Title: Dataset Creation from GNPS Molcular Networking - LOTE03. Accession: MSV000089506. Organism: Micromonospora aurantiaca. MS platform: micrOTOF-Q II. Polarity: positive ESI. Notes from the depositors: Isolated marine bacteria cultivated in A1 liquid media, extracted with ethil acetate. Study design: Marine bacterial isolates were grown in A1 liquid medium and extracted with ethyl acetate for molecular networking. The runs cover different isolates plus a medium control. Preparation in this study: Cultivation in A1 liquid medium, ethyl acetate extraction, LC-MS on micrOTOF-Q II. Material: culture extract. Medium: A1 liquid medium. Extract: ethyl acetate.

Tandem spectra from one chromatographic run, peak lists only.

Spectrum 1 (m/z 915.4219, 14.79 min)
MZ	Height
278.0878	4014
304.1466	2788
309.1070	3130
340.0970	3062
347.1125	2925
387.2500	3062
420.1467	3606
425.0386	3198
469.1288	3674
474.2297	3130
498.2266	2788
514.1937	3743
544.2056	3401
560.3237	3333
580.2800	4490
592.4767	3198
598.2859	10000
598.4525	3062
612.1527	2788
745.4255	3606
850.3268	3062
881.3630	3674

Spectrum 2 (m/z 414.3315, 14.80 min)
MZ	Height
91.0523	759
101.0559	1067
105.0708	1394
269.1285	1663
277.1130	884
278.0982	2297
281.2225	855
296.1257	1192
297.1322	798
323.2388	778
341.2545	10000
342.2516	4911
343.2477	702
359.2636	2433
360.2637	3134
369.1001	914
382.3280	778
396.1511	789
396.3185	903
397.1911	817
397.3176	952
412.3226	741

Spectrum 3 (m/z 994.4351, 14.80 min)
MZ	Height
272.1064	5703
286.1389	6354
287.1189	6074
313.2487	4674
341.1438	5046
385.1155	10000
386.1210	5234
407.2749	5234
410.1602	4580
445.2060	6354
470.2311	6823
471.2047	5140
488.2213	5606
498.1980	7851
530.1408	5514
540.2690	4766
576.3089	6731
591.3280	8131
593.1706	7663
594.3091	5606
691.2562	4674
927.9095	5703

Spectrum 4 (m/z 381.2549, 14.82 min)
MZ	Height
91.0491	1202
101.0563	544
105.0693	1896
107.0537	519
119.0881	539
120.0814	539
123.0773	394
161.1169	529
279.1719	462
288.1236	505
289.1024	327
293.1094	385
294.1278	317
301.1742	337
305.0786	322
307.1152	341
347.1374	399
350.1775	1015
362.1542	332
365.1340	856
379.2249	394
381.2535	10000

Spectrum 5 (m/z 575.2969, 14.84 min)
MZ	Height
106.0635	213
269.1666	224
274.1140	207
290.0993	210
301.9767	227
349.1340	216
357.0705	227
357.1982	255
370.2264	230
371.2125	277
400.2683	207
441.2143	204
442.1426	224
454.2670	624
472.2950	1227
473.2986	359
490.2969	1619
491.3031	1025
556.3339	252
572.2959	753
573.2878	938
575.2928	10000

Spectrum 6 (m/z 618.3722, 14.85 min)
MZ	Height
278.1144	312
282.1435	439
294.1294	315
322.1393	469
324.1667	303
336.2272	349
364.2309	1912
365.2228	507
369.2441	568
374.2339	358
382.2398	951
392.2359	2390
393.2230	642
405.2796	358
410.2386	862
428.2464	763
429.2577	321
446.2527	2057
447.2576	389
600.3424	303
616.2853	553
618.3726	10000

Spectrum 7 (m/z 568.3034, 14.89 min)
MZ	Height
99.0437	10000
100.0478	664
143.0736	504
262.0695	504
277.0873	867
278.1170	1084
303.1468	490
335.1184	482
341.0981	511
347.1669	2489
349.1719	580
366.1346	594
407.0398	482
431.2262	580
433.1496	853
434.1366	714
434.2636	685
479.2998	504
551.2963	490
565.3603	587
566.1964	678
566.3395	609

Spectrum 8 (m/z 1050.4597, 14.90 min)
MZ	Height
330.1676	990
414.1577	1026
418.2274	936
422.1319	918
423.1333	7310
424.1385	1539
425.1468	1044
508.2316	1467
526.2381	900
536.2144	2295
537.2093	1134
574.3013	2600
576.2949	1026
577.2930	954
607.2748	864
611.2781	1053
695.2648	954
1032.4506	10000
1032.7906	900
1033.4691	6372
1034.4512	1674
1050.4592	8047

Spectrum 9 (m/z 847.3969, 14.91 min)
MZ	Height
301.1552	878
390.2043	4849
391.2050	4353
392.1960	1057
425.2074	1069
445.1283	878
445.1949	889
479.2375	1440
485.2937	1013
496.2412	10000
497.2517	7998
498.2442	2070
529.2391	1406
530.2255	1294
574.3063	1462
800.3885	844
818.3775	990
819.4009	1181
829.3905	900
830.3954	1383
831.3878	1497
832.3959	1102

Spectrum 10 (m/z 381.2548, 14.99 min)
MZ	Height
91.0504	1354
92.0561	228
93.0673	291
95.0824	381
103.0534	786
105.0703	10000
106.0744	921
107.0817	504
109.0663	2213
117.0741	322
119.0858	1131
120.0815	1042
125.0575	217
135.1149	317
147.0935	210
161.1166	2388
189.1351	273
381.2556	2637

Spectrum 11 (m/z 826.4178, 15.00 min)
MZ	Height
271.1686	557
317.2256	613
335.2405	1985
351.2403	294
353.2480	5591
354.2562	322
369.2465	656
371.2602	2581
385.2353	421
387.2588	681
389.2711	3599
405.2605	409
407.2823	660
420.2749	266
421.2743	380
422.2933	1599
423.2849	296
424.3102	10000
425.3161	438
809.4138	392
813.5562	1669
826.4290	263

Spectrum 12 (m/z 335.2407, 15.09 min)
MZ	Height
105.0756	981
121.0649	1192
127.0874	769
142.0949	1077
171.1517	942
179.1009	750
237.1537	865
263.1914	846
275.1670	1192
278.1277	1000
281.1922	750
288.1828	1404
289.0447	1731
291.2028	2269
299.2792	731
300.1129	961
301.2317	1000
305.0982	807
315.2099	750
317.2260	10000
317.3389	789
318.2292	2500

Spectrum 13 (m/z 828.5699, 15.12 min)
MZ	Height
271.1708	703
307.2441	708
335.2391	2416
351.2357	616
353.2516	7227
354.2536	1626
369.2467	1687
370.2472	1025
371.2612	3052
372.2624	848
387.2558	1591
388.2602	991
389.2719	3989
390.2773	785
407.2823	6523
408.2864	1567
422.2934	1630
423.2959	949
424.3100	10000
425.3122	2520
813.5562	1577
814.5563	715

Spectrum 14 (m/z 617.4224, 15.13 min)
MZ	Height
114.0865	1169
211.1521	1531
307.2465	1456
335.2391	1300
353.2468	9805
354.2459	2124
364.2257	2551
371.2539	4155
372.2612	1144
387.2618	1136
389.2730	10000
390.2823	2008
392.2227	2832
393.2156	1078
407.2801	5942
408.2975	1342
410.2314	1267
428.2509	1794
446.2612	1465
447.2680	1185
486.2939	1293
615.3701	2222

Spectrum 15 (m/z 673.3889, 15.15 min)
MZ	Height
130.0696	311
150.0579	232
249.1043	2015
250.1063	614
266.1869	347
267.1139	10000
268.1178	1947
269.1259	511
353.2512	818
354.2419	328
369.2445	280
371.2618	359
372.2625	334
389.2764	1075
390.2688	396
407.2810	1013
408.2958	264
424.2948	210
656.3793	235

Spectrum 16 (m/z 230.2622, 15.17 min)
MZ	Height
90.0315	3501
91.0573	8665
95.0898	6831
103.0499	9001
106.0723	6831
106.8674	2000
107.0879	4665
108.9870	1500
110.0540	4832
110.1060	8665
115.0548	10000
116.0457	2666
127.0605	9665
128.0533	4665
129.0773	6831
135.0867	6167
137.1064	4333
139.0573	7666
146.1218	4165
212.1429	8001
212.2467	5500

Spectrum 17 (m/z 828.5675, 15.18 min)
MZ	Height
307.2443	709
335.2398	2156
351.2332	1372
352.2359	1119
353.2505	7646
354.2536	1921
369.2462	3081
370.2471	2129
371.2595	3992
372.2648	1050
387.2579	1292
388.2636	836
389.2688	3406
390.2768	915
407.2811	9966
408.2859	3081
422.2939	7993
423.2982	5356
424.3090	10000
425.3087	2433
427.2487	1978
813.5558	906

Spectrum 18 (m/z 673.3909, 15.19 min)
MZ	Height
104.0548	535
105.0535	476
130.0590	847
249.1011	2634
250.1077	958
267.1129	10000
268.1144	3911
351.2179	561
353.2592	841
356.1537	489
369.2308	724
387.2540	893
389.2581	1030
394.1981	587
407.2730	1460
422.2748	802
424.3196	580
427.2315	652
536.2652	593
540.3288	554
655.3643	508
671.3272	528

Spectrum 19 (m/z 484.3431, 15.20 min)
MZ	Height
105.0786	301
107.0860	456
108.0916	172
109.1152	148
116.0193	115
119.0807	187
120.0145	199
120.9984	156
162.0327	124
269.1184	148
271.2336	100
298.1047	106
303.1129	127
316.1289	100
356.1589	190
413.2548	105
439.3432	99
446.3003	123
468.2894	152
482.2234	113
482.3175	224
484.3472	10000

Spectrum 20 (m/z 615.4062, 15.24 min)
MZ	Height
109.0938	3374
114.0920	6832
127.0807	3416
211.1512	5367
268.1721	4147
335.2075	3538
353.2375	7971
369.2410	5650
370.2672	3455
371.2618	6548
387.2653	6259
389.2642	10000
392.2118	3577
405.2708	4919
406.2610	4105
407.2813	6670
422.2850	3822
446.2504	5447
599.3129	5367
600.2969	3780
612.2878	4797
613.3181	3741

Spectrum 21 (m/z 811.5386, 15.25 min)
MZ	Height
335.2423	1775
336.2438	897
353.2491	8291
354.2562	1914
355.2759	843
369.2462	1929
370.2430	1200
371.2609	10000
372.2652	3267
387.2601	1116
388.2585	1458
389.2741	6943
390.2729	4299
391.2915	843
405.2656	1091
406.2717	1100
407.2793	8457
408.2726	4700
409.2662	967
410.2558	947
420.2100	917
422.2844	957

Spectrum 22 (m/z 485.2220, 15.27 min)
MZ	Height
130.0675	3276
259.0833	266
269.1062	791
270.1166	267
271.1219	844
277.0972	542
279.1144	323
297.1046	1113
298.1069	464
302.1083	855
303.1086	335
315.1129	417
316.1224	1616
317.1234	461
338.1547	1982
339.1582	381
348.1770	267
356.1657	1508
357.1622	375
467.2112	1153
468.2139	314
485.2213	10000

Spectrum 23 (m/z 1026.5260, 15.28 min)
MZ	Height
259.0870	1333
260.0861	289
277.0985	7446
278.1012	1412
338.1523	474
356.1641	1885
357.1653	644
485.2220	10000
486.2260	3267
487.2289	586
622.2692	354

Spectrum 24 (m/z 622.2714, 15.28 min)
MZ	Height
130.0653	1094
259.0870	6392
260.0943	1455
277.0977	8398
278.0998	1671
279.1090	216
317.1852	224
338.1505	1514
356.1634	8345
357.1658	1720
358.1680	256
485.2238	10000
486.2266	3875
487.2319	622

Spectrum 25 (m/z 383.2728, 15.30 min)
MZ	Height
91.0510	3452
92.0536	2632
93.0665	5049
95.0877	2328
104.0637	1091
105.0730	5220
107.0833	10000
108.0875	1327
109.1015	2734
119.0851	2373
120.0734	2791
121.0944	1879
122.0810	900
131.0887	1035
146.0770	663
161.1107	7188
162.1242	1451
323.1261	720
333.2416	742
347.2354	866
367.1454	675
381.1442	1193

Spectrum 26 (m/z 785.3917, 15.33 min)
MZ	Height
301.1432	1067
319.1045	724
343.2580	631
347.2608	2695
348.1925	966
379.1677	2375
380.1605	1348
382.1971	1121
383.1449	826
390.2062	10000
391.2052	2859
405.2859	685
427.2482	818
467.2424	724
468.2133	1199
478.2307	849
480.2464	1620
481.2689	756
496.2470	8262
497.2564	3926
767.3705	1355
768.3782	864

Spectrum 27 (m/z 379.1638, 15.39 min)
MZ	Height
103.0513	2522
120.0819	4238
273.1024	1857
285.0992	2241
287.1072	2084
301.0911	2610
312.1633	2732
313.1751	1838
315.1234	2593
316.1096	2277
319.1092	10000
320.1223	2294
330.1778	7266
331.1434	1506
333.1270	7021
334.1277	1523
337.1228	2067
346.1664	2136
351.1280	8159
352.1321	2786
377.2412	2434
379.1693	4607

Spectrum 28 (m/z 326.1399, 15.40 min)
MZ	Height
97.1025	1279
105.0797	2327
107.0494	1824
109.0726	1531
121.0227	1111
128.0547	1677
130.0656	1698
133.1054	1048
257.1609	1321
265.1571	1069
266.1615	1698
273.1703	1865
275.1870	1279
278.1118	1216
280.1377	10000
281.1566	1656
287.1451	1069
290.1129	1383
293.1985	1740
306.1069	1865
307.1322	1719
324.2399	1257

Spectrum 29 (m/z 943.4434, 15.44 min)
MZ	Height
289.1186	3865
304.1114	3374
308.1426	3557
309.1365	3496
310.1313	3804
334.1122	5215
335.1232	3865
459.2144	3621
466.2137	10000
473.2733	3005
490.2341	4050
497.2206	5151
504.1498	3191
518.1946	4968
527.2491	3682
540.2422	4355
554.2831	7363
564.2642	3130
578.2897	3621
913.4209	3682
915.4263	4907
928.3887	4417

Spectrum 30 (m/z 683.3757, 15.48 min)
MZ	Height
259.0864	1443
260.0938	2112
261.0924	475
277.0958	2637
278.1049	9463
279.1089	1664
280.1108	275
546.3262	226
683.3732	10000

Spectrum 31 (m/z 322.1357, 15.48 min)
MZ	Height
105.0648	229
117.0725	327
121.0454	363
127.0801	409
262.1143	10000
263.1173	1310
264.1053	651
303.2106	288
305.1002	275
320.1340	327
322.1369	5688

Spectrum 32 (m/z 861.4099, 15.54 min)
MZ	Height
150.0945	1215
273.1365	981
301.1012	908
330.1677	922
355.2502	1201
379.2139	966
409.2141	1083
421.2177	1434
436.2118	10000
437.2149	6909
438.2288	2751
444.2589	1245
472.3402	1405
497.2458	3411
498.2672	1464
526.2764	1478
527.2686	1171
542.2483	4070
543.2576	7671
544.2471	2649
844.4102	1786
845.4506	893

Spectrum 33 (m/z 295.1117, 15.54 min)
MZ	Height
103.0696	626
104.0537	2231
105.0340	2761
106.0621	1388
116.0526	3130
118.0773	1075
120.0443	1129
121.0318	571
123.0510	585
130.0696	6299
131.0702	1170
132.0478	5781
144.0461	1456
146.0632	612
150.0444	612
249.1038	1824
250.1135	653
259.0957	1279
276.1108	735
277.0968	10000
278.0986	2123
279.2185	803

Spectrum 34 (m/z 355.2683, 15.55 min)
MZ	Height
105.0752	3196
109.0931	2333
271.0749	2529
273.1960	1556
277.2375	1889
279.0983	1695
281.1676	1583
299.0797	6111
299.2148	1945
300.0905	2779
301.2308	2027
311.0829	1500
317.0950	6111
318.1229	2973
319.2533	2112
322.1353	1751
335.1032	3028
336.1003	2944
337.1447	2944
337.2545	10000
338.2567	2444
339.2278	2417

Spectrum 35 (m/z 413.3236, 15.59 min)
MZ	Height
95.0834	529
105.0714	589
117.0657	635
119.0869	669
131.0957	622
277.0931	529
281.1553	615
305.2278	589
323.2407	1237
328.1192	461
341.2497	10000
342.2538	2849
343.2072	401
355.2553	870
356.2759	482
359.2622	7065
360.2595	2140
395.1574	703
397.2547	428
398.3474	455
411.1327	421
411.2920	1324

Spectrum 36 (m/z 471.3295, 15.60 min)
MZ	Height
133.0504	565
288.1380	693
304.1064	620
306.1404	538
311.1092	611
315.0709	629
316.1683	565
322.1179	720
339.1887	656
377.2674	602
388.2504	1614
397.3152	520
411.1451	1614
412.1348	520
426.1778	538
427.1658	656
452.1994	593
453.1720	802
454.1855	538
454.3202	638
469.2228	2781
471.3297	10000

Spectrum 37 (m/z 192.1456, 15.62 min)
MZ	Height
91.0509	5864
95.9792	201
100.0758	717
103.0533	316
105.0708	1133
106.0748	261
119.0506	10000
120.0526	1309
121.0655	547

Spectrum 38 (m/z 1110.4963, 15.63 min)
MZ	Height
272.1133	1458
273.1465	696
284.0999	1354
286.1136	2075
310.1155	1105
328.1305	2751
329.1302	2737
330.1450	736
457.1866	2025
459.2089	816
475.1879	2318
483.1740	1299
484.1612	985
501.1716	9717
502.1852	2303
586.2664	4543
587.2715	2030
590.2717	756
604.2648	1294
614.2596	1383
689.3160	726
1110.5004	10000

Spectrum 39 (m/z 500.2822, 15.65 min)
MZ	Height
117.0863	3196
120.0446	2416
266.1707	1766
267.1838	2260
278.1143	4390
289.1364	3196
291.2346	2856
292.1643	9712
293.1983	2130
333.1205	2260
353.1093	1792
389.1847	2130
396.0798	2052
456.2212	1714
464.2780	5508
481.3487	2754
482.2673	6597
483.3427	2234
485.1668	1870
497.2686	2727
498.2415	7427
500.2839	10000

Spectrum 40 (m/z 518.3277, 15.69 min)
MZ	Height
93.0667	291
95.0813	267
105.0719	227
107.0873	315
119.0870	284
131.0823	219
132.0490	221
274.1516	319
292.1562	3606
293.1511	562
464.2762	584
465.2800	354
482.2786	1146
483.2758	549
484.1386	262
497.3847	737
498.3802	457
500.2738	1133
501.2888	498
502.2776	335
516.3621	365
518.3317	10000

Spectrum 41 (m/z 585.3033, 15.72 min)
MZ	Height
130.0683	265
278.1158	221
316.1614	289
320.1686	292
323.1144	247
330.1901	269
332.1550	309
333.1780	283
334.1827	567
335.1801	384
346.1791	178
348.1952	402
349.2122	204
412.2340	207
430.2491	235
448.2498	5420
449.2608	1461
450.2438	167
582.3654	180
583.3484	256
583.4654	227
585.3071	10000

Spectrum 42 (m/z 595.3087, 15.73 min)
MZ	Height
134.1096	239
268.1358	2729
269.1349	599
286.1483	723
304.1539	10000
305.1598	1938
306.1567	478
360.1730	330
577.2966	221
578.2744	219
593.2562	330
595.3098	822

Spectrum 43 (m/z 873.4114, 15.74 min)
MZ	Height
288.1164	2118
328.1880	4236
416.2386	1719
434.2355	5605
435.2225	4045
448.2078	10000
449.2188	6997
450.2061	6147
451.2260	1545
498.2318	4167
499.2411	1632
513.2377	5469
522.2737	1927
524.2436	1805
540.2678	5850
541.2782	3386
554.2515	4548
555.2589	9585
556.2556	8784
557.2245	2969
856.4359	1962
857.3890	3074

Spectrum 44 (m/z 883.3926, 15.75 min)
MZ	Height
273.1364	10000
314.1725	6216
315.1831	9595
347.1172	6484
368.3333	5542
372.1560	5947
390.2203	6890
392.2199	6484
402.1830	8784
424.2766	9731
441.2403	5542
445.1986	5947
446.2488	8784
464.1949	5674
476.2834	5674
567.2457	8516
568.2664	6621
574.3063	8379
608.1899	5947
627.2418	6079
734.3306	6484
868.3735	8110

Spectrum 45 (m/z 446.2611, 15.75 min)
MZ	Height
109.0721	831
256.0908	803
284.1270	789
306.1248	775
311.1340	789
369.2696	1000
371.1752	1057
374.1627	845
381.0919	803
392.2268	1409
403.2465	873
408.2189	817
409.2914	1381
410.2513	2803
411.2644	817
426.2047	1943
427.1712	831
428.2434	6577
429.2604	2240
430.2775	1816
444.2254	2676
446.2566	10000

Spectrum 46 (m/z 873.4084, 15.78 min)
MZ	Height
416.2147	1019
434.2260	3450
448.2187	10000
449.2209	9038
450.2192	2458
497.2404	2004
498.2474	2876
499.2422	1201
509.2741	859
513.2417	2766
514.2418	1061
522.2581	838
537.2339	789
538.2493	964
540.2780	6157
541.2870	984
554.2447	5483
555.2546	9966
556.2574	4805
557.2661	1159
856.3885	1781
857.3955	3442

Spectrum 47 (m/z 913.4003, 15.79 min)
MZ	Height
273.1221	4634
328.1104	3110
329.1389	2927
360.1622	4512
362.8933	3110
446.2436	3293
447.9215	3110
488.2233	3293
497.2338	10000
526.2634	3779
545.2835	3171
566.2129	3232
571.2641	5366
574.3217	2988
598.2980	2988
720.3342	3232
722.3831	3721
743.3384	3599
896.3790	3538
897.3959	8291
898.4454	2927
899.4012	3232

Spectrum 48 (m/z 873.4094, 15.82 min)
MZ	Height
359.1627	500
360.1637	493
434.2304	1313
448.2112	8413
449.2153	10000
450.2206	3127
497.2366	1731
498.2524	1924
499.2487	1099
509.2532	628
510.2499	443
537.2377	739
538.2598	482
540.2814	1210
541.2759	532
554.2552	4194
555.2569	9297
556.2568	5176
557.2635	607
856.3895	1705
857.3917	2356
858.3922	946

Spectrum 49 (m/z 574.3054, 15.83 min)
MZ	Height
119.0833	169
262.0732	286
276.0821	517
277.0858	315
278.1015	333
279.0973	136
288.0856	123
290.1024	479
291.1110	137
292.1156	244
304.1148	112
344.1375	133
396.1817	120
422.1935	114
436.2092	130
520.2656	285
521.2701	121
538.2806	1059
539.2888	447
540.2832	179
556.2990	258
574.3030	10000

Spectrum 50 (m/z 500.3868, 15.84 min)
MZ	Height
117.0902	10000
274.1844	1492
291.2260	2469
300.1549	1516
303.1024	1736
305.1516	2029
309.2264	4500
332.1584	1980
340.1800	2053
347.1149	1858
394.2512	1492
425.3245	1980
441.2032	1541
455.1609	1736
462.2827	1492
466.2949	1663
480.2583	1956
482.2836	1833
483.3462	7627
484.2191	1833
484.3630	4646
498.3330	4304

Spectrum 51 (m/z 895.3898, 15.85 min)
MZ	Height
264.1206	1432
297.1391	1844
313.1192	1530
340.2048	1262
353.2476	1287
369.2447	1893
374.1471	1675
375.1936	4758
426.2628	1287
427.2511	1844
444.1089	1238
456.2113	1893
457.3737	1311
472.2044	1771
474.2357	6479
492.3054	1262
494.2708	1432
497.2386	3154
574.2911	1456
578.3145	1748
580.2681	10000
881.4270	1820

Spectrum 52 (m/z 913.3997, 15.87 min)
MZ	Height
312.1308	4741
318.0872	5518
330.1818	5259
344.1749	7671
389.1836	6895
391.1512	5605
401.3209	5347
411.2584	5430
432.2018	9053
448.2014	10000
449.2101	7241
450.2126	7329
474.2337	5864
490.2259	4741
525.3555	5518
710.3444	5171
753.4012	6294
754.3111	5864
866.3771	5605
896.3958	7500
897.3994	7930
898.4147	9312

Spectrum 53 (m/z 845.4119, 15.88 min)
MZ	Height
286.1780	977
303.1428	1272
314.1767	2233
315.1872	788
402.2059	1675
411.2274	1453
420.2146	10000
421.2141	3652
422.2143	994
480.2405	994
497.2451	3481
498.2550	2496
508.2295	1232
509.2567	2159
511.2157	936
526.2473	6519
527.2577	7905
528.2717	2266
540.2623	797
827.3983	854
828.4092	2725
829.4094	1207

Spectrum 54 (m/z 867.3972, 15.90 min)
MZ	Height
111.0786	2524
260.0747	2722
306.1352	2476
317.1013	3118
346.1610	3516
354.1724	3960
384.1256	2673
403.2058	3464
410.3023	3020
412.2339	5049
432.2635	3665
448.2224	7129
461.2071	2920
474.2154	3367
497.2043	2871
512.2840	2920
554.2631	10000
574.2854	5645
575.2913	2822
708.2972	3118
763.3452	3416
853.3399	2822

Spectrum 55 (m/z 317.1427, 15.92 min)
MZ	Height
91.0493	1181
94.0383	984
105.0429	462
106.0362	1025
107.0493	8569
108.0565	4224
109.0703	1317
116.0563	523
118.0368	435
121.0622	1262
122.0531	774
133.0259	462
135.0538	496
151.0832	2771
152.0794	462
165.0612	1969
271.0922	896
283.1839	665
298.1382	828
299.1206	1222
300.2118	563
317.1385	10000

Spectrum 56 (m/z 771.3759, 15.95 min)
MZ	Height
98.0939	1445
134.0974	852
263.1311	1450
264.1489	334
266.1264	340
351.2453	650
365.1623	351
367.2100	488
369.2433	1481
370.2185	391
387.2539	585
427.2517	558
452.2255	10000
453.2273	2666
454.2297	628
466.2430	2197
467.2374	723
481.2518	1361
482.2510	523
768.4059	755
769.4193	965
771.3683	3232

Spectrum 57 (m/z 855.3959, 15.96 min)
MZ	Height
290.0938	3169
359.1781	3118
401.2888	3516
422.3069	5942
434.1897	5991
448.2133	8765
450.3198	6138
451.2297	5200
452.1529	3267
452.3473	6289
453.3270	3564
454.2348	4209
454.3488	5547
474.2439	7476
497.2508	4009
513.2734	3267
524.1639	3911
554.2591	10000
719.3012	5298
752.3325	4753
839.4176	8169
840.3424	4109

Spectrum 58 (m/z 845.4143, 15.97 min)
MZ	Height
286.1747	872
314.1706	1760
315.1702	651
331.1670	682
402.2006	1031
403.2090	561
420.2136	9111
421.2193	6895
422.2285	1031
443.2190	778
480.2438	786
497.2468	2898
498.2451	2690
499.2446	943
508.2434	955
509.2526	930
526.2596	8755
527.2636	10000
528.2652	2888
827.3987	844
828.4041	2032
829.4043	981

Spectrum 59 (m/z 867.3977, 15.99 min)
MZ	Height
296.1630	2949
297.1512	1220
313.1227	1299
343.1621	2769
344.1649	1661
345.1176	1322
402.2048	5063
403.2046	6914
404.2090	2362
428.2530	3401
446.2650	10000
447.2540	3560
448.2021	2542
449.3710	1345
556.2911	1548
662.3118	1333
663.3427	2034
707.3196	2507
708.3156	2554
837.3910	1967
838.3718	1503
867.3990	3989

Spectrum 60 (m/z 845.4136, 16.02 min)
MZ	Height
286.1730	794
289.1187	571
314.1724	1753
315.1694	589
331.1710	627
402.2073	1110
403.2077	584
420.2170	9165
421.2186	7090
422.2183	1122
480.2518	605
481.2496	710
497.2454	2695
498.2439	3132
499.2473	745
508.2474	1042
509.2563	1042
526.2604	8823
527.2618	10000
528.2622	2290
828.3968	2031
829.4090	765

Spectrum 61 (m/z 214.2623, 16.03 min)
MZ	Height
90.9849	842
96.0411	3684
98.0469	2737
101.0554	4526
102.0394	3893
105.0568	1263
109.1181	4001
115.0471	3893
116.0609	10000
117.0534	4315
125.0280	4423
126.0375	4737
127.0703	3473
132.1056	4634
141.0587	4104
142.0602	4315
144.0836	1789

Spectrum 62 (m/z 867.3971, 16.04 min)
MZ	Height
296.1593	3101
328.1052	1687
329.1227	4155
343.1616	7295
344.1635	4790
345.1439	2705
402.2090	6118
403.2055	10000
428.2596	1713
446.2568	6738
447.2490	1812
554.2539	2072
557.2663	1749
558.2852	1675
662.3232	2109
663.3116	2979
664.3165	1848
707.3260	3237
708.3326	4529
837.3996	2717
838.3868	1923
867.3915	3660

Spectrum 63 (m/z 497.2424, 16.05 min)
MZ	Height
117.0828	7148
118.0669	4504
263.0943	3098
279.0969	3140
282.1309	4875
309.2127	3264
317.1964	3306
337.1044	4380
337.2499	4875
349.2494	3018
355.2658	9961
356.2650	3926
361.2630	3140
367.2758	3306
369.2029	3018
407.2871	3389
462.2566	5332
463.2455	6279
477.2966	3801
480.2758	10000
483.3616	6074
495.1996	3677
